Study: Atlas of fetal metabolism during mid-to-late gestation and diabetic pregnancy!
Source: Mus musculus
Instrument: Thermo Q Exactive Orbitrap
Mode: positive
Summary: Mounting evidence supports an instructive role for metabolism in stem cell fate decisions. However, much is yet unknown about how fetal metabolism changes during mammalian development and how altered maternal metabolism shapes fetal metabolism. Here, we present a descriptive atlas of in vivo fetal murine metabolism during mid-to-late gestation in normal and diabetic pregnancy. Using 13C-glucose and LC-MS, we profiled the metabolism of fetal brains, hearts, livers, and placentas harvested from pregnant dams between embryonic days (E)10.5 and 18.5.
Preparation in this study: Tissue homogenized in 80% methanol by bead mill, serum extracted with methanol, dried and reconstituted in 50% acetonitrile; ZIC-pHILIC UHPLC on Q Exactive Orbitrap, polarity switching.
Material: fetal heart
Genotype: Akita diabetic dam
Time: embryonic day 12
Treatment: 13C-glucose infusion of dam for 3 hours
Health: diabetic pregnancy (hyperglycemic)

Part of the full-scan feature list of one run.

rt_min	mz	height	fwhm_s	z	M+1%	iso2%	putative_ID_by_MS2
1.45	832.5860	1.3e6	22	1	55	-
1.45	434.7807	1.3e6	25	2	48	-
1.45	902.5804	1.2e6	19	1	58	-
1.45	830.5708	1.2e6	19	1	45	-
1.45	628.1960	7.8e5	19	1	57	-
1.45	540.4266	7.5e5	22	-	-	-
1.45	724.5291	7.2e5	22	-	-	-
1.45	680.4816	6.9e5	22	-	-	-
1.45	702.2142	6.3e5	19	-	-	-
1.45	483.6472	6.2e5	25	3	110	-
1.45	764.5232	5.7e5	28	1	49	-
1.45	419.3161	5.5e5	39	-	-	-	C26H43O4+
1.45	336.5680	5.4e5	30	-	-	-
1.45	491.7970	4.3e5	25	-	-	-
1.45	427.2653	4.1e5	11	-	-	-
1.45	854.5708	3.8e5	22	-	-	-
1.45	568.4579	3.7e5	11	-	-	-
1.45	467.2795	3.3e5	11	-	-	-
1.45	554.1770	3.3e5	14	-	-	-
1.50	502.3170	3.6e7	22	1	34	-
1.50	768.5700	9.4e6	19	1	50	14
1.50	782.5702	7.9e6	25	1	47	-
1.50	384.7724	7.1e6	22	2	45	-
1.50	918.5782	6.7e6	19	1	57	20
1.50	485.2903	5.7e6	22	1	31	-
1.50	300.1990	4.5e6	25	2	43	-
1.50	784.5853	4.4e6	25	1	43	-
1.50	806.5703	4.3e6	25	1	55	-
1.50	619.6143	3.5e6	25	1	45	11
1.50	338.3420	3.5e6	25	1	25	-
1.50	808.5855	3.2e6	25	1	56	-
1.50	810.6010	3.2e6	27	1	57	23	PC 38:4, C46H84NO8P [M+H]+
1.50	786.6013	2.7e6	27	1	47	-
1.50	450.3795	2.3e6	27	1	29	-
1.50	526.3617	2.0e6	19	2	70	-
1.50	282.3248	1.2e6	16	-	-	-
1.50	780.5549	1.2e6	25	1	54	-
1.50	834.6012	1.0e6	27	1	68	-
1.50	916.5622	7.6e5	19	-	-	-
1.50	667.9506	7.5e5	16	-	-	-
